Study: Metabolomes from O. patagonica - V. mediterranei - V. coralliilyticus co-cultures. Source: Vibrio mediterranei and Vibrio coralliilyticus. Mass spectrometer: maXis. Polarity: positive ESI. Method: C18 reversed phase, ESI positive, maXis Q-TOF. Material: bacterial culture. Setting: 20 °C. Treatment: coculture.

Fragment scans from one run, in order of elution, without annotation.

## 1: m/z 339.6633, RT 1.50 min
130.052 8
147.077 19
185.158 6
190.060 7
217.062 7
227.098 14
228.105 6
235.082 100
236.085 7
244.123 20
294.118 24
304.103 64
305.101 19
322.069 9
322.114 50
322.220 6
323.120 6
323.158 6

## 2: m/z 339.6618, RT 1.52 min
110.067 10
115.088 11
130.050 10
147.072 15
152.074 8
161.068 14
235.085 69
236.084 18
244.132 15
259.086 11
292.127 9
294.134 15
297.049 10
304.103 100
305.107 13
322.114 64
323.117 11
323.150 11

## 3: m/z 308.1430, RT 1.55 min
120.078 25
129.104 74
131.073 19
166.076 17
167.077 17
171.101 17
177.096 18
181.092 33
195.118 34
205.097 43
209.090 31
222.126 48
223.111 31
240.133 100
244.171 23
254.147 20
268.128 46
286.136 19

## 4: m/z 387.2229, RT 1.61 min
116.067 8
129.023 4
129.101 7
130.076 4
131.083 22
131.116 4
155.080 5
159.073 10
169.097 12
171.080 4
183.150 5
208.114 5
229.152 100
230.154 12
258.132 4

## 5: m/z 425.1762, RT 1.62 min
116.035 11
134.045 51
185.095 11
197.129 22
199.066 11
203.100 40
213.085 13
217.084 21
217.116 13
227.068 29
231.099 62
245.076 100
284.128 10
314.171 14
328.116 25
346.125 47
356.111 20
374.116 12

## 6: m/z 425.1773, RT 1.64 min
129.097 18
134.037 40
159.069 24
195.070 17
197.134 25
203.097 100
215.139 14
217.079 14
226.118 23
227.069 35
231.096 57
244.089 24
245.074 70
274.135 14
314.167 23
328.100 21
346.120 69
358.153 18

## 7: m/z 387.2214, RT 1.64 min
113.073 6
120.083 5
129.099 7
130.057 7
131.080 21
132.089 7
133.976 5
143.001 6
143.069 6
159.069 5
177.068 7
197.124 6
199.149 6
221.104 6
229.153 100
230.156 12
231.119 7
316.106 6

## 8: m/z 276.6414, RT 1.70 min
110.069 100
116.069 17
139.080 7
155.093 24
167.085 11
169.052 14
169.136 18
181.111 10
185.088 12
186.082 8
195.080 8
213.086 10
227.110 22
246.097 12
248.111 10
249.098 11
251.155 12
266.117 13

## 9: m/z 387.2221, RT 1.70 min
95.061 6
101.073 9
115.089 5
129.098 8
131.076 13
143.111 7
155.078 6
157.147 6
159.079 7
171.110 24
172.133 7
187.105 7
197.128 6
201.123 6
219.134 5
229.150 100
230.162 10
317.076 5

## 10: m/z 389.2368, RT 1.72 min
110.076 8
120.069 17
129.102 100
130.054 11
130.092 10
131.080 14
143.116 17
152.143 9
157.093 20
171.112 55
183.148 11
219.131 8
222.124 8
229.155 59
244.085 9
244.135 10
258.149 10
276.146 9

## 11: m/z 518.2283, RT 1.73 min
104.053 22
116.071 26
130.052 18
147.074 25
147.085 22
173.089 59
175.097 31
183.074 31
183.091 21
187.108 43
201.084 100
201.120 30
203.077 38
228.111 21
238.121 18
244.129 74
314.116 34
332.126 31

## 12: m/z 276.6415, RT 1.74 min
109.984 13
110.052 15
110.069 100
120.080 15
136.073 20
155.095 14
166.059 27
169.132 19
178.084 15
178.141 16
185.163 12
189.075 18
209.092 17
223.074 15
227.105 66
233.125 14
262.131 12
266.125 25

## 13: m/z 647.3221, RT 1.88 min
121.030 14
171.109 14
175.119 12
187.107 11
187.146 25
201.082 21
201.120 11
215.138 29
217.082 35
229.116 24
235.107 10
243.133 100
244.129 31
314.168 88
315.167 15
334.145 13
385.250 21
413.228 15

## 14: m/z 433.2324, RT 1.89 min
120.078 44
138.054 42
147.109 25
148.069 29
149.107 25
150.059 25
157.118 25
158.097 26
159.089 48
159.114 39
229.117 45
231.111 34
235.101 25
239.147 55
244.130 29
336.188 100
338.180 25
430.205 25

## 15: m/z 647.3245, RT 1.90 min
144.078 17
171.112 34
199.067 19
200.132 16
201.085 31
215.132 84
217.081 59
235.089 21
243.133 100
244.132 28
261.123 21
269.133 16
314.174 73
315.173 24
356.137 17
371.081 19
385.234 43
413.236 19

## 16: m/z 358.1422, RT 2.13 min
95.059 12
104.049 17
110.066 16
116.073 13
126.053 12
127.086 11
129.108 14
130.090 12
156.110 27
181.096 100
201.117 14
209.055 14
209.091 29
229.157 12
278.124 12
323.137 13
330.118 13
339.115 18

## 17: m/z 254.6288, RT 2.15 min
110.072 100
110.106 8
111.074 12
112.072 6
138.063 6
141.058 11
143.119 8
169.063 8
169.130 8
181.116 7
195.134 8
209.095 11
213.117 7
217.144 7
223.142 6
227.111 51
228.112 9
234.116 14

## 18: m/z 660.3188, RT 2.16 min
133.058 23
171.110 24
216.098 22
241.078 25
244.092 100
244.130 52
249.100 17
259.093 20
306.120 50
374.118 28
385.208 20
391.150 46
391.211 36
400.183 18
419.204 30
490.209 21
513.269 18
660.328 78

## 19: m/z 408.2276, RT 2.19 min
116.070 9
129.101 9
171.150 11
201.124 5
213.124 100
217.119 11
259.096 4

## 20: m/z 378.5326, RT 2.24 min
110.071 100
113.960 21
116.067 20
129.153 21
130.050 20
136.080 33
155.089 28
173.125 40
175.084 23
183.145 25
185.091 34
201.123 24
226.113 27
233.128 32
264.100 38
266.122 22
284.122 23
315.150 29

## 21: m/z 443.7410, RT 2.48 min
110.072 14
155.095 9
166.067 11
183.153 13
195.112 9
211.146 13
215.140 20
217.118 74
226.125 10
229.147 11
235.122 100
236.130 13
244.127 11
294.124 12
314.169 34
363.182 21
364.192 11
391.182 24

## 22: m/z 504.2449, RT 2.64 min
110.068 21
129.099 16
147.074 15
147.104 14
167.079 13
171.077 13
173.126 58
187.104 11
197.124 12
201.123 21
203.102 44
204.102 12
215.135 20
227.086 16
233.125 14
243.135 11
244.127 100
245.064 12

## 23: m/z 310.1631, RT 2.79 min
104.052 11
120.080 28
129.099 20
130.047 8
147.110 42
199.115 8
206.105 10
209.122 8
217.129 37
226.151 19
244.161 100
245.123 19
245.171 10
247.092 9
251.120 41
252.120 9
279.114 12
308.103 26

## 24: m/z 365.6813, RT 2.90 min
106.051 26
110.072 31
120.079 100
127.081 36
138.057 36
147.111 34
167.085 40
170.063 38
173.129 43
201.117 33
207.097 43
217.129 88
218.149 27
221.107 32
226.150 42
244.163 79
245.120 42
245.143 42

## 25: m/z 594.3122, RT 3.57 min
136.076 34
183.147 36
212.101 53
217.132 46
220.093 21
229.153 31
235.144 39
244.132 16
244.158 20
245.128 32
252.133 21
263.140 18
300.120 36
317.147 100
318.133 30
337.223 71
365.209 33
366.220 16

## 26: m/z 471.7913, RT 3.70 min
110.073 35
116.074 100
129.102 21
136.073 51
155.077 18
171.110 35
183.149 50
211.145 42
212.096 20
217.134 21
229.153 35
243.128 22
251.141 25
268.168 26
279.149 22
287.178 23
391.217 34
399.197 33

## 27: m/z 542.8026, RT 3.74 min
169.133 21
183.150 17
197.132 22
212.105 70
215.141 23
217.133 22
229.155 39
230.115 21
244.127 18
245.124 25
263.141 100
264.142 21
296.202 25
331.159 19
337.216 17
342.176 16
360.192 89
361.203 24

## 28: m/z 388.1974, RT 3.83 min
171.148 64
177.106 39
199.098 25
229.153 29
297.143 34
298.147 17
305.152 16
320.146 23
346.164 23
359.655 25
360.159 36
360.661 40
361.666 32
368.670 100
369.167 28
369.671 16
370.164 27
385.173 24

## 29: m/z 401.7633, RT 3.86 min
110.072 10
166.061 18
178.133 15
183.150 15
184.150 7
211.144 15
223.155 25
229.155 51
230.157 8
234.119 23
251.148 100
252.129 8
252.155 9
261.132 9
279.145 9
364.234 48
365.235 9
376.192 25

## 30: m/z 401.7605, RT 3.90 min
110.069 12
166.057 26
183.143 12
211.140 19
221.098 11
223.150 19
229.151 55
230.157 11
234.097 10
234.119 20
249.094 14
251.146 100
252.147 19
261.131 15
279.139 13
362.181 24
364.231 32
376.191 40

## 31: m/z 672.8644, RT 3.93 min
171.113 8
197.130 9
199.101 8
199.142 8
217.130 9
230.119 8
244.129 9
245.115 29
298.180 17
342.176 8
360.195 10
376.211 13
397.234 14
473.275 100
474.276 38
475.264 8
496.301 12
583.334 9

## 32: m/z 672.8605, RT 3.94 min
212.091 16
215.123 14
230.102 20
245.104 42
279.165 22
296.168 15
298.159 19
343.206 14
356.099 14
360.173 14
361.186 26
376.215 16
397.216 26
473.262 100
473.334 25
474.201 14
474.262 60
496.262 16

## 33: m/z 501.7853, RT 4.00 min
120.077 11
136.076 31
155.081 16
183.148 17
185.166 33
213.162 27
214.166 11
217.133 28
229.155 100
230.161 10
245.127 21
251.153 13
286.181 30
310.216 8
383.232 41
384.234 9
399.203 22
447.270 8

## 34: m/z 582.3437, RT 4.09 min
127.084 6
130.051 5
147.077 21
183.152 16
197.136 6
201.140 5
211.145 14
217.137 6
228.107 5
229.155 14
244.129 100
245.127 16
246.122 7
310.211 12
484.282 6
484.311 6
498.265 7
553.330 11

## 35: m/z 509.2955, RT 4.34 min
183.151 45
195.105 43
195.151 21
209.096 22
209.120 19
229.151 100
270.155 21
277.151 19
279.118 20
281.159 19
285.149 19
325.074 20
326.205 30
342.183 34
369.798 21
370.232 31
383.227 20
431.221 45

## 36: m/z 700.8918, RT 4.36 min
155.095 15
183.167 12
211.156 16
229.152 75
245.100 15
245.135 16
284.141 13
310.214 20
337.221 12
383.227 100
384.237 24
385.230 12
583.356 16
611.287 18
611.330 18
611.358 23
612.375 23
627.359 17

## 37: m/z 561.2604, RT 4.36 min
153.098 44
194.124 60
229.152 57
244.116 55
245.115 100
360.129 51
360.202 47
371.655 51
378.137 64
381.668 44
383.191 48
391.663 45
398.664 50
511.707 88
512.735 48
525.250 74
547.296 46
559.244 45

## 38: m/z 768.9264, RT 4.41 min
129.105 11
147.124 13
183.147 12
227.109 12
230.122 11
245.120 100
246.106 12
266.135 13
341.223 14
401.128 11
455.275 20
472.289 17
528.262 12
583.329 20
611.371 21
685.905 11
710.412 23
710.445 31

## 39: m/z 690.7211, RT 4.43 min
199.132 42
229.141 17
229.160 30
245.116 100
296.181 15
356.061 17
368.216 22
376.723 16
451.264 15
455.257 22
555.324 16
556.382 15
574.000 15
583.329 37
584.322 31
620.360 16
638.372 19
658.260 16

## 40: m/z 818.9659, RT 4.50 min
169.137 12
199.105 21
211.148 15
227.097 72
228.163 12
229.111 15
247.138 12
302.125 13
326.148 13
342.192 20
344.171 100
345.164 19
583.321 24
611.325 15
683.455 15
710.328 14
710.423 55
711.413 23

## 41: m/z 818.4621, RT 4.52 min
134.944 17
147.071 22
211.159 19
227.113 37
229.149 16
261.130 17
344.183 100
345.185 29
366.236 15
387.250 21
418.243 18
455.262 17
541.241 16
585.338 15
710.451 94
711.417 17
764.950 20
785.388 17

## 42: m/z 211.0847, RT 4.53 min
115.047 14
140.046 8
142.066 5
166.063 9
167.062 13
169.077 100
170.080 11
185.067 11
192.060 6
193.074 93
194.076 10
211.082 84

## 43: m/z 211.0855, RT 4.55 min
129.058 5
145.047 6
150.105 5
153.061 8
166.063 7
167.029 6
167.053 6
167.080 5
168.070 11
169.085 50
170.081 9
176.981 5
185.055 8
185.080 5
192.074 13
193.071 80
194.077 21
211.084 100

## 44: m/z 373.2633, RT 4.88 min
102.033 18
128.057 14
171.112 18
173.121 14
185.132 18
204.051 19
213.015 15
217.150 14
239.179 15
241.199 18
243.922 16
245.158 22
248.168 15
254.196 14
280.978 24
299.995 16
311.949 16
355.267 100

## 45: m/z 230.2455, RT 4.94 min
99.093 9
123.008 10
148.938 8
201.125 14
212.244 43
213.244 15
228.225 9
230.242 100

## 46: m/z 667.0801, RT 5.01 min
540.008 11
621.955 10
622.030 100
622.118 5
623.032 14
624.055 4

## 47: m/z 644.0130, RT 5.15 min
136.906 14
174.124 17
234.126 17
277.003 18
370.757 14
372.057 15
393.867 17
410.852 13
484.107 16
487.063 20
493.824 20
568.877 19
597.224 20
601.958 17
602.047 25
602.981 19
622.030 16
644.012 100

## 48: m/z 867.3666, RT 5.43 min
144.960 5
204.891 5
352.866 6
437.207 9
442.770 5
453.107 8
453.176 100
453.247 5
454.186 21
455.184 12
457.171 4
475.848 6
560.023 5
633.224 5
666.702 7
668.978 7
689.981 6
761.049 4

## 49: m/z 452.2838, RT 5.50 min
107.077 8
109.095 10
121.094 11
124.008 9
126.146 8
136.109 10
137.128 10
158.893 8
183.001 7
237.220 16
280.264 12
311.255 100
312.260 27
313.253 12
389.719 12
397.861 11
408.181 9
431.247 8

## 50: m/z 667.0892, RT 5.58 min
539.995 12
622.027 100
623.010 15

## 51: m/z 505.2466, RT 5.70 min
98.984 9
109.103 14
110.039 13
121.094 9
176.994 53
195.002 100
263.126 11
269.037 15
290.930 9
311.262 76
312.276 14
321.032 12
353.929 8
358.970 9
413.214 19
431.225 8
477.999 13
500.070 9

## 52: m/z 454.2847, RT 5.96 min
98.986 7
109.098 7
115.957 4
116.063 5
125.090 6
155.015 7
173.020 7
175.050 4
240.248 5
257.241 6
282.278 32
283.247 5
283.292 7
313.221 6
313.272 100
314.277 25

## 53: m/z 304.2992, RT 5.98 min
106.977 15
171.033 18
212.234 93
214.887 9
256.880 12
258.950 14
279.048 10
304.295 100

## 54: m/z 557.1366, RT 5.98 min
140.922 27
167.969 71
172.949 43
192.944 25
210.965 33
254.930 29
269.978 31
359.019 31
360.186 28
431.182 72
432.190 31
447.209 28
449.188 100
450.198 59
492.235 58
498.265 61
499.132 26
511.241 27

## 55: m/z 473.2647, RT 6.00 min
120.966 9
145.989 9
176.032 10
179.180 11
194.986 15
195.028 6
212.994 8
229.141 6
238.996 7
239.223 7
276.280 8
313.194 7
313.266 44
353.251 7
415.223 13
431.187 7
433.227 100
449.178 17

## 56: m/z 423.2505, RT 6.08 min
95.089 7
97.095 7
108.091 7
113.001 89
113.085 8
121.106 9
135.122 10
149.144 10
151.152 7
169.028 100
187.027 10
219.203 6
237.198 8
311.257 81
311.349 10
312.263 17
312.284 15
313.279 9

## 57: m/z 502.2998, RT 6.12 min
111.081 12
120.967 34
164.005 20
176.998 17
195.000 23
339.280 42
340.288 13
340.312 12
361.271 12
441.225 29
441.283 12
457.194 16
459.253 100
460.267 35
461.262 10
475.168 10
475.220 13
502.302 12

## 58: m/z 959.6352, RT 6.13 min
142.021 13
270.122 15
308.291 22
338.895 14
339.175 16
339.288 100
405.944 15
462.276 18
463.289 15
475.201 21
480.298 89
505.018 13
550.726 14
588.170 12
594.104 13
610.152 13
841.036 14
901.412 13

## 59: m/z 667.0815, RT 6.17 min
393.984 6
540.008 11
622.024 100
623.031 12
624.041 4

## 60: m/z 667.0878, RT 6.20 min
175.009 5
206.923 4
290.887 5
414.176 5
467.218 5
540.000 11
622.027 100
623.008 16
624.016 8
